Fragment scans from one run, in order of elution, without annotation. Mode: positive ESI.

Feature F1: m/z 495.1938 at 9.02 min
peak_mz: 86.096, 111.037, 172.100, 180.921, 182.895, 185.041, 185.117, 186.115, 188.154, 195.028, 197.993, 198.074, 207.015, 207.090, 207.215, 222.190, 223.026, 223.199, 232.053, 239.028, 244.954, 254.101, 268.112, 293.202, 305.023, 327.161, 333.975, 347.227, 353.221, 367.277, 368.290, 374.052, 381.079, 493.236, 493.409, 495.193
I: 15, 10, 39, 14, 9, 12, 9, 18, 9, 9, 11, 12, 10, 11, 8, 11, 8, 9, 10, 10, 10, 12, 8, 11, 12, 9, 9, 9, 9, 8, 9, 10, 10, 9, 10, 100

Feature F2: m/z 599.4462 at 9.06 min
peak_mz: 107.051, 109.106, 124.092, 137.132, 143.979, 144.103, 156.077, 166.109, 170.110, 172.102, 184.891, 186.119, 191.097, 193.991, 194.082, 194.118, 197.001, 200.029, 222.045, 254.096, 301.207, 309.280, 333.132, 346.794, 359.745, 365.200, 368.196, 373.034, 373.222, 397.237, 415.111, 433.999, 513.784, 558.004, 597.385, 599.449
I: 11, 8, 11, 8, 8, 9, 8, 9, 9, 12, 9, 10, 10, 9, 11, 12, 9, 8, 13, 10, 8, 11, 9, 8, 9, 8, 10, 12, 9, 9, 9, 10, 8, 9, 9, 100

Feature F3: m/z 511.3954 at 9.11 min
peak_mz: 90.978, 105.130, 107.049, 107.967, 152.151, 172.096, 186.112, 189.126, 200.120, 213.092, 224.862, 226.146, 230.140, 238.079, 243.050, 244.848, 254.104, 254.254, 262.873, 268.189, 269.129, 270.931, 283.288, 288.188, 307.165, 316.950, 320.980, 323.103, 362.288, 392.071, 469.377, 470.378, 471.385, 509.324, 509.573, 511.395
I: 6, 5, 5, 4, 4, 5, 12, 4, 4, 4, 4, 4, 4, 7, 3, 3, 9, 4, 4, 4, 3, 5, 3, 5, 3, 4, 4, 4, 4, 5, 6, 7, 4, 3, 4, 100

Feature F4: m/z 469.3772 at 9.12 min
peak_mz: 104.969, 111.067, 126.062, 155.068, 160.911, 162.995, 163.913, 164.920, 171.152, 172.096, 186.110, 187.149, 194.077, 209.149, 212.903, 238.082, 242.115, 242.183, 242.282, 245.172, 254.106, 255.114, 268.939, 287.173, 290.322, 299.289, 300.822, 310.996, 312.910, 329.084, 352.180, 438.259, 443.242, 466.531, 467.366, 469.375
I: 7, 9, 8, 5, 5, 5, 7, 7, 6, 28, 5, 7, 5, 5, 7, 5, 5, 5, 6, 5, 12, 6, 5, 6, 5, 7, 5, 6, 6, 8, 5, 8, 8, 8, 100, 22

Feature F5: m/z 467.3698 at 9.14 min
peak_mz: 101.059, 108.080, 109.104, 116.067, 138.128, 138.910, 145.014, 156.100, 157.088, 166.102, 171.118, 172.098, 175.008, 180.919, 184.898, 194.082, 213.063, 214.007, 214.243, 236.163, 254.102, 256.150, 264.856, 266.170, 284.813, 285.169, 285.236, 287.174, 294.128, 312.084, 315.218, 321.130, 344.170, 385.298, 465.228, 467.370
I: 4, 4, 4, 3, 4, 3, 3, 4, 3, 3, 4, 6, 4, 3, 3, 3, 6, 3, 3, 3, 3, 3, 3, 3, 4, 3, 3, 4, 3, 3, 3, 3, 3, 3, 4, 100

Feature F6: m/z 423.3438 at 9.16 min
peak_mz: 121.070, 124.047, 130.087, 133.081, 135.003, 136.080, 137.007, 143.107, 149.135, 161.075, 164.920, 164.984, 172.098, 172.141, 173.100, 175.052, 176.990, 184.886, 186.217, 186.991, 187.925, 195.133, 199.030, 203.109, 219.169, 241.036, 254.101, 255.089, 255.225, 295.224, 307.270, 321.146, 324.065, 363.199, 421.201, 423.346
I: 5, 5, 6, 8, 6, 8, 10, 8, 5, 6, 7, 7, 30, 6, 9, 6, 8, 7, 9, 8, 6, 6, 6, 6, 6, 7, 11, 6, 5, 7, 6, 10, 6, 6, 12, 100

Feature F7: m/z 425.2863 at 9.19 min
peak_mz: 91.056, 101.071, 121.107, 125.059, 154.972, 155.034, 164.994, 172.096, 176.991, 180.112, 181.098, 186.997, 194.079, 203.052, 225.059, 227.092, 239.108, 240.962, 250.181, 262.171, 263.131, 283.178, 287.123, 290.156, 293.093, 303.178, 313.188, 325.326, 363.155, 364.201, 377.210, 380.203, 420.088, 423.271, 423.343, 425.287
I: 9, 8, 8, 10, 7, 7, 10, 13, 7, 7, 7, 8, 7, 9, 7, 7, 7, 8, 8, 7, 12, 7, 8, 8, 8, 10, 10, 7, 7, 9, 8, 7, 8, 9, 19, 100

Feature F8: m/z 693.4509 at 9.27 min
peak_mz: 87.002, 95.088, 99.042, 109.104, 125.096, 127.006, 146.093, 171.099, 190.906, 191.116, 199.108, 211.095, 212.095, 212.153, 215.099, 216.926, 225.110, 228.126, 247.162, 249.112, 256.093, 285.811, 329.238, 437.216, 438.221, 449.324, 483.355, 484.373, 495.469, 505.349, 506.353, 548.553, 691.244, 691.437, 691.475, 693.451
I: 4, 3, 3, 4, 3, 4, 3, 4, 3, 3, 3, 15, 5, 4, 3, 3, 3, 5, 4, 5, 3, 5, 6, 15, 7, 3, 4, 3, 3, 21, 7, 4, 3, 4, 5, 100

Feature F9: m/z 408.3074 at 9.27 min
peak_mz: 94.022, 103.041, 108.043, 122.058, 123.066, 136.077, 137.081, 150.088, 164.104, 165.027, 165.110, 167.998, 173.082, 176.116, 179.126, 189.115, 192.134, 193.141, 206.124, 212.089, 214.257, 215.254, 220.166, 221.174, 222.175, 242.286, 250.176, 266.176, 267.171, 294.183, 296.177, 300.163, 311.122, 314.174, 341.126, 406.339
I: 16, 18, 18, 18, 17, 43, 15, 14, 15, 21, 16, 16, 17, 20, 29, 15, 25, 21, 16, 17, 27, 15, 16, 21, 14, 29, 100, 26, 26, 20, 20, 14, 14, 14, 14, 14

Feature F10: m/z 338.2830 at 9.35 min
peak_mz: 105.067, 106.060, 107.060, 109.102, 113.096, 114.090, 116.104, 119.076, 125.101, 131.059, 134.096, 135.099, 145.079, 172.095, 173.087, 177.133, 182.006, 184.886, 185.098, 190.902, 196.095, 223.086, 223.154, 237.100, 248.110, 252.172, 254.096, 256.147, 256.261, 257.268, 264.180, 266.191, 267.202, 279.126, 336.278, 338.283
I: 5, 7, 5, 6, 6, 6, 5, 6, 5, 6, 42, 7, 7, 15, 6, 7, 6, 6, 7, 5, 6, 7, 6, 5, 5, 5, 5, 6, 13, 5, 7, 10, 9, 7, 6, 100

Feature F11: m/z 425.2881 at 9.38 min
peak_mz: 81.069, 116.975, 121.067, 124.935, 149.127, 152.031, 158.992, 161.135, 162.907, 162.927, 169.000, 172.096, 173.018, 173.098, 181.093, 186.986, 200.075, 213.046, 241.080, 250.971, 258.929, 270.189, 272.156, 281.188, 283.044, 295.286, 302.193, 313.170, 337.209, 347.042, 352.127, 356.254, 379.234, 423.309, 423.346, 425.286
I: 10, 8, 7, 7, 7, 7, 12, 9, 7, 7, 9, 16, 8, 7, 8, 13, 8, 8, 7, 9, 7, 7, 7, 7, 8, 9, 7, 7, 9, 7, 7, 7, 7, 8, 9, 100

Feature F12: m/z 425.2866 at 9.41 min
peak_mz: 116.976, 117.987, 130.092, 133.084, 139.114, 170.988, 171.029, 172.097, 173.103, 177.168, 181.028, 184.891, 185.884, 186.120, 187.007, 189.000, 189.019, 208.130, 213.043, 218.134, 221.095, 243.134, 252.880, 254.096, 258.145, 292.042, 321.166, 324.140, 331.183, 339.172, 341.200, 359.154, 363.212, 405.238, 407.238, 425.286
I: 6, 6, 6, 7, 6, 5, 5, 12, 7, 7, 6, 5, 5, 10, 5, 5, 8, 5, 5, 6, 5, 5, 5, 11, 8, 8, 5, 7, 7, 5, 6, 6, 7, 6, 5, 100

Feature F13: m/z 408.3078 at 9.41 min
peak_mz: 105.065, 108.041, 112.079, 164.106, 172.098, 174.132, 178.119, 181.047, 186.110, 189.104, 192.136, 205.117, 207.155, 214.250, 216.092, 216.791, 240.102, 240.273, 241.030, 242.283, 243.301, 250.099, 250.179, 251.185, 262.167, 268.118, 273.217, 284.273, 306.156, 315.200, 319.326, 327.224, 361.357, 370.783, 405.258, 406.184
I: 44, 39, 47, 39, 65, 37, 62, 36, 39, 39, 67, 39, 36, 70, 39, 34, 39, 42, 37, 86, 64, 40, 100, 35, 52, 39, 36, 42, 45, 36, 36, 34, 35, 38, 36, 37

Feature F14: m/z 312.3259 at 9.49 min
peak_mz: 88.075, 102.093, 108.047, 116.107, 117.067, 121.102, 128.106, 131.062, 144.092, 148.085, 149.096, 150.071, 158.044, 161.094, 172.087, 173.076, 188.110, 190.109, 200.208, 202.139, 214.099, 221.879, 227.176, 228.226, 230.140, 242.251, 243.050, 244.155, 254.106, 254.137, 255.127, 268.320, 270.277, 271.177, 297.226, 312.324
I: 9, 8, 7, 10, 10, 8, 8, 7, 7, 8, 11, 8, 8, 10, 7, 9, 7, 9, 9, 7, 8, 7, 7, 8, 7, 7, 9, 7, 7, 11, 7, 7, 7, 7, 9, 100

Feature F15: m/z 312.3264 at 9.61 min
peak_mz: 87.047, 105.067, 114.103, 116.114, 123.091, 124.085, 130.124, 131.126, 132.068, 136.094, 137.042, 139.013, 143.041, 150.125, 161.057, 167.077, 169.077, 172.092, 184.977, 192.173, 196.135, 213.113, 214.130, 217.149, 225.110, 231.122, 235.147, 254.144, 255.131, 265.112, 268.310, 270.130, 272.203, 273.891, 310.309, 312.325
I: 9, 5, 5, 5, 5, 4, 15, 4, 7, 4, 4, 6, 6, 5, 5, 4, 5, 13, 4, 7, 5, 9, 4, 5, 5, 4, 4, 8, 6, 4, 5, 4, 4, 4, 4, 100

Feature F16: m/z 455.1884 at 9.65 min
peak_mz: 87.045, 127.080, 136.113, 139.037, 148.093, 158.079, 172.098, 184.893, 189.113, 189.140, 195.084, 196.068, 204.051, 219.037, 226.096, 227.053, 230.098, 233.006, 259.167, 267.133, 271.164, 271.269, 272.144, 279.161, 281.098, 295.173, 312.366, 317.166, 336.804, 371.358, 393.175, 398.162, 398.269, 452.274, 453.353, 455.190
I: 13, 13, 6, 6, 6, 16, 12, 6, 6, 6, 7, 7, 7, 7, 11, 9, 6, 9, 8, 6, 6, 6, 9, 6, 6, 6, 9, 8, 6, 7, 7, 7, 6, 7, 7, 100

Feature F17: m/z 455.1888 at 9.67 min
peak_mz: 87.049, 102.065, 121.061, 139.081, 143.084, 144.118, 154.945, 165.086, 172.097, 184.885, 193.026, 194.088, 201.041, 202.111, 225.077, 226.069, 227.089, 245.032, 254.100, 274.128, 285.166, 311.186, 315.159, 318.191, 319.156, 336.192, 345.216, 383.296, 395.192, 397.309, 399.111, 417.383, 436.335, 452.476, 453.333, 455.188
I: 9, 11, 10, 8, 8, 14, 9, 7, 10, 10, 10, 9, 8, 7, 9, 7, 11, 8, 14, 12, 8, 7, 8, 7, 13, 9, 13, 7, 7, 8, 8, 10, 7, 7, 8, 100

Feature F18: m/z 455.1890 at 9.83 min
peak_mz: 87.047, 101.057, 107.048, 110.103, 119.089, 137.002, 137.093, 156.024, 175.018, 186.117, 189.014, 190.093, 198.131, 203.073, 205.044, 207.122, 208.096, 210.148, 216.125, 220.086, 222.125, 226.107, 254.100, 255.112, 258.112, 271.112, 271.159, 272.167, 285.116, 296.062, 313.154, 338.160, 380.208, 416.312, 453.232, 455.188
I: 9, 5, 7, 7, 6, 6, 5, 6, 6, 8, 5, 5, 4, 6, 6, 5, 4, 5, 5, 5, 5, 5, 5, 6, 5, 5, 5, 5, 5, 6, 6, 5, 4, 5, 7, 100

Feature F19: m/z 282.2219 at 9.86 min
peak_mz: 100.080, 101.060, 106.063, 121.046, 122.998, 124.094, 132.905, 134.098, 141.067, 148.030, 150.028, 160.065, 160.105, 161.131, 163.110, 184.089, 186.114, 190.882, 200.091, 200.125, 201.109, 207.030, 207.136, 208.881, 210.125, 211.133, 215.894, 227.101, 229.142, 234.097, 240.183, 241.152, 242.134, 266.133, 267.120, 282.222
I: 11, 29, 13, 9, 9, 11, 10, 100, 12, 9, 10, 10, 11, 11, 8, 9, 22, 8, 9, 8, 14, 8, 10, 9, 17, 18, 11, 10, 10, 8, 10, 10, 10, 8, 9, 90

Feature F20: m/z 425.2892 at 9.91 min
peak_mz: 121.024, 121.964, 138.099, 144.066, 145.096, 158.995, 168.022, 172.097, 172.983, 173.102, 178.061, 181.061, 181.093, 188.092, 193.195, 194.055, 212.162, 215.036, 226.072, 254.102, 254.125, 267.146, 278.153, 285.980, 303.041, 309.139, 339.181, 364.392, 369.194, 379.363, 397.469, 406.453, 423.184, 423.285, 423.350, 425.288
I: 9, 10, 8, 9, 7, 8, 7, 10, 6, 16, 6, 9, 8, 8, 8, 7, 7, 9, 7, 17, 7, 7, 8, 9, 6, 6, 6, 6, 7, 6, 10, 8, 9, 13, 20, 100

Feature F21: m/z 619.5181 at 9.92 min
peak_mz: 125.992, 168.003, 243.949, 245.937, 269.940, 274.934, 287.948, 289.944, 290.930, 291.940, 309.958, 329.963, 331.954, 349.966, 351.960, 352.952, 353.955, 354.941, 371.969, 373.966, 391.973, 393.973, 413.977, 415.975, 416.957, 435.980, 455.992, 457.986, 475.995, 477.991, 478.986, 540.009, 541.008, 558.017, 602.021, 619.518
I: 5, 3, 3, 4, 8, 3, 4, 9, 3, 6, 5, 4, 13, 4, 6, 4, 5, 4, 4, 5, 3, 13, 13, 13, 4, 3, 14, 8, 20, 34, 3, 100, 12, 22, 3, 12

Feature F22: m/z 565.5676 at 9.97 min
peak_mz: 56.964, 109.063, 114.091, 126.067, 126.091, 130.998, 131.083, 140.997, 172.098, 173.096, 187.109, 197.008, 198.109, 215.124, 224.166, 240.091, 281.294, 282.280, 283.282, 299.304, 300.312, 309.328, 310.312, 311.313, 327.337, 329.370, 337.188, 386.358, 399.191, 419.295, 437.212, 447.242, 516.507, 517.375, 532.338, 563.374
I: 10, 9, 13, 13, 9, 10, 9, 10, 19, 19, 10, 9, 9, 12, 9, 9, 23, 91, 40, 39, 14, 28, 100, 29, 15, 10, 9, 9, 11, 9, 9, 10, 12, 9, 10, 14

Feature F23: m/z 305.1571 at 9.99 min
peak_mz: 107.083, 107.965, 108.064, 125.071, 130.093, 131.069, 139.049, 143.089, 147.975, 172.103, 173.077, 174.104, 176.069, 181.064, 184.885, 185.086, 186.099, 194.197, 203.050, 209.092, 210.082, 212.237, 221.078, 232.033, 235.913, 246.145, 247.144, 261.088, 263.109, 263.261, 264.141, 266.117, 277.139, 303.147, 303.183, 305.158
I: 12, 9, 13, 11, 10, 7, 6, 11, 9, 9, 8, 7, 9, 9, 6, 6, 7, 8, 6, 9, 7, 9, 8, 7, 7, 8, 8, 9, 8, 7, 9, 6, 9, 9, 7, 100

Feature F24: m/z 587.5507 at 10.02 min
peak_mz: 69.951, 101.063, 124.088, 149.065, 172.102, 177.110, 186.112, 194.094, 195.070, 201.145, 219.190, 228.073, 247.920, 249.968, 252.131, 254.102, 259.241, 267.949, 275.200, 278.143, 280.136, 286.962, 297.258, 310.994, 324.313, 414.955, 417.266, 423.164, 441.338, 455.994, 478.978, 483.721, 527.299, 558.021, 585.300, 587.550
I: 18, 15, 18, 11, 35, 15, 13, 19, 11, 12, 20, 12, 14, 12, 15, 35, 15, 12, 12, 12, 15, 15, 14, 11, 12, 13, 12, 13, 12, 15, 14, 13, 13, 27, 11, 100

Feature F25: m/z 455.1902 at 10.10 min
peak_mz: 96.087, 101.059, 111.055, 112.075, 114.092, 124.090, 131.003, 137.105, 137.133, 140.035, 146.080, 155.808, 166.126, 172.098, 173.104, 186.112, 187.133, 189.056, 194.083, 207.121, 217.102, 223.096, 226.183, 231.092, 231.992, 233.088, 254.094, 254.144, 264.058, 285.073, 295.335, 337.254, 364.180, 393.208, 453.346, 455.191
I: 5, 6, 6, 5, 6, 7, 5, 4, 5, 7, 8, 6, 5, 11, 6, 7, 5, 4, 7, 7, 4, 5, 4, 4, 4, 4, 6, 7, 4, 4, 5, 4, 5, 7, 4, 100

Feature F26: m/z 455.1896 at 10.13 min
peak_mz: 116.067, 120.965, 137.021, 145.106, 156.009, 172.097, 184.888, 185.151, 209.078, 211.113, 223.143, 224.110, 225.039, 235.093, 237.109, 240.073, 241.103, 254.106, 257.187, 262.140, 263.119, 268.135, 288.163, 289.139, 291.120, 291.256, 296.166, 312.131, 325.209, 353.242, 372.990, 381.178, 413.226, 416.329, 453.353, 455.191
I: 7, 5, 4, 4, 5, 12, 5, 4, 5, 5, 5, 5, 5, 5, 5, 4, 5, 6, 5, 4, 5, 6, 5, 7, 5, 6, 5, 6, 4, 6, 5, 5, 5, 5, 5, 100

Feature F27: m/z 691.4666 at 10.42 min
peak_mz: 97.103, 152.089, 157.097, 172.095, 177.170, 186.190, 190.904, 191.906, 204.076, 233.005, 254.103, 292.059, 296.126, 309.277, 310.278, 355.073, 355.193, 359.809, 375.218, 391.237, 437.231, 487.654, 515.317, 527.338, 543.137, 559.456, 603.434, 634.414, 636.439, 639.387, 657.445, 662.378, 667.444, 687.271, 689.478, 691.468
I: 9, 10, 12, 24, 9, 9, 9, 8, 8, 10, 9, 12, 9, 29, 9, 12, 10, 10, 9, 10, 8, 9, 9, 12, 10, 10, 9, 9, 9, 12, 9, 12, 15, 9, 8, 100

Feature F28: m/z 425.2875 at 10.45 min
peak_mz: 87.045, 112.087, 149.132, 150.054, 152.124, 166.091, 166.984, 171.115, 172.094, 173.097, 175.081, 175.102, 179.118, 181.092, 191.889, 193.131, 194.085, 213.998, 228.009, 254.093, 255.119, 260.095, 260.117, 263.102, 281.141, 330.026, 335.116, 344.218, 364.303, 365.203, 381.153, 407.225, 421.254, 423.287, 423.333, 425.288
I: 9, 4, 4, 5, 5, 6, 5, 4, 15, 14, 5, 4, 4, 4, 5, 5, 6, 5, 4, 5, 9, 4, 5, 4, 4, 4, 4, 4, 4, 4, 4, 4, 5, 5, 7, 100

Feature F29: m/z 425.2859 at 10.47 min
peak_mz: 77.046, 88.046, 100.072, 126.086, 137.060, 144.056, 158.877, 160.984, 163.961, 172.094, 173.097, 175.060, 186.113, 188.083, 194.085, 210.096, 210.128, 225.169, 254.098, 255.111, 259.105, 260.089, 281.161, 288.209, 295.163, 297.157, 319.155, 320.158, 341.189, 363.125, 365.230, 377.204, 385.146, 423.305, 423.337, 425.288
I: 6, 4, 5, 4, 5, 6, 6, 5, 5, 13, 5, 4, 5, 4, 6, 6, 6, 5, 6, 5, 4, 4, 5, 7, 6, 5, 4, 4, 4, 5, 4, 4, 4, 10, 4, 100

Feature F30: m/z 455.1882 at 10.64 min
peak_mz: 131.087, 158.083, 170.024, 171.035, 219.221, 246.125, 284.112, 290.095, 310.173, 325.136, 326.072, 365.234, 366.131, 373.199, 380.191, 397.190, 416.729, 450.079, 452.252, 452.841, 453.485, 455.190
I: 6, 8, 6, 6, 8, 6, 5, 5, 9, 7, 6, 6, 5, 6, 6, 4, 7, 8, 16, 4, 7, 100

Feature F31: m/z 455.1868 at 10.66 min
peak_mz: 81.069, 103.067, 131.087, 150.059, 165.063, 172.100, 209.157, 214.103, 226.035, 242.288, 243.121, 288.158, 354.223, 374.156, 400.286, 405.178, 416.781, 424.365, 452.985, 453.218, 453.270, 453.328, 453.485, 455.188
I: 6, 6, 5, 6, 5, 5, 4, 5, 5, 5, 6, 4, 4, 4, 6, 4, 5, 5, 6, 4, 4, 7, 3, 100

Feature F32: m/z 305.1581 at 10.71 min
peak_mz: 82.989, 88.046, 88.078, 101.069, 111.115, 113.066, 161.077, 174.061, 178.096, 188.091, 190.095, 193.108, 203.064, 204.088, 217.160, 219.142, 229.040, 230.068, 231.989, 235.125, 235.894, 254.908, 259.128, 262.080, 289.127, 303.139, 303.199, 305.156
I: 9, 10, 14, 11, 9, 13, 12, 9, 11, 9, 11, 7, 8, 10, 6, 11, 7, 11, 11, 9, 10, 6, 8, 6, 8, 15, 10, 100

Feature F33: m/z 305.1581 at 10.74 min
peak_mz: 107.047, 123.082, 136.089, 143.084, 153.126, 159.065, 162.040, 163.016, 164.043, 165.201, 172.094, 173.079, 187.122, 192.074, 193.050, 202.124, 203.084, 213.249, 220.067, 226.029, 244.090, 249.157, 250.190, 261.132, 263.155, 266.103, 272.104, 290.244, 303.137, 303.268, 303.324, 305.155
I: 10, 8, 9, 10, 8, 7, 9, 6, 9, 11, 10, 7, 9, 9, 8, 8, 6, 9, 9, 7, 9, 10, 10, 7, 13, 7, 6, 10, 15, 7, 6, 100

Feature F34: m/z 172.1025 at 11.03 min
peak_mz: 87.047, 88.054, 89.049, 91.057, 92.050, 93.060, 97.041, 111.072, 112.080, 114.084, 117.057, 128.062, 130.077, 132.055, 133.076, 144.059, 144.088, 146.085, 149.080, 149.102, 156.069, 157.089, 158.080, 158.108, 159.087, 170.102
I: 100, 10, 8, 11, 10, 12, 11, 14, 33, 7, 9, 7, 10, 9, 12, 7, 9, 8, 9, 5, 15, 16, 9, 11, 12, 20

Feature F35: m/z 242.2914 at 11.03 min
peak_mz: 86.104, 100.115, 101.074, 102.090, 107.058, 109.081, 118.068, 123.085, 124.089, 124.936, 128.144, 130.162, 142.163, 143.166, 146.093, 149.083, 151.073, 156.071, 159.094, 161.076, 166.801, 177.088, 184.090, 184.212, 185.114, 186.078, 186.227, 187.110, 187.231, 188.129, 198.109, 200.094, 216.127, 217.919, 227.132, 242.291
I: 4, 38, 2, 3, 4, 3, 3, 3, 2, 3, 5, 3, 100, 18, 3, 2, 3, 3, 3, 3, 3, 3, 2, 28, 3, 3, 33, 3, 9, 3, 4, 2, 2, 3, 3, 53

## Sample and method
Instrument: maXis
Study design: Background analysis of catchall buccal swabs, run without human sample material, to characterise chemical background from the swab itself. Swab extracts and zero-volume injections were analysed by positive-mode LC-MS/MS.
Method: C18 reversed phase, positive mode, LC-MS/MS, maXis Impact
Run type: blank
Project: Swab background analysis of catchall buccal swabs
Accession: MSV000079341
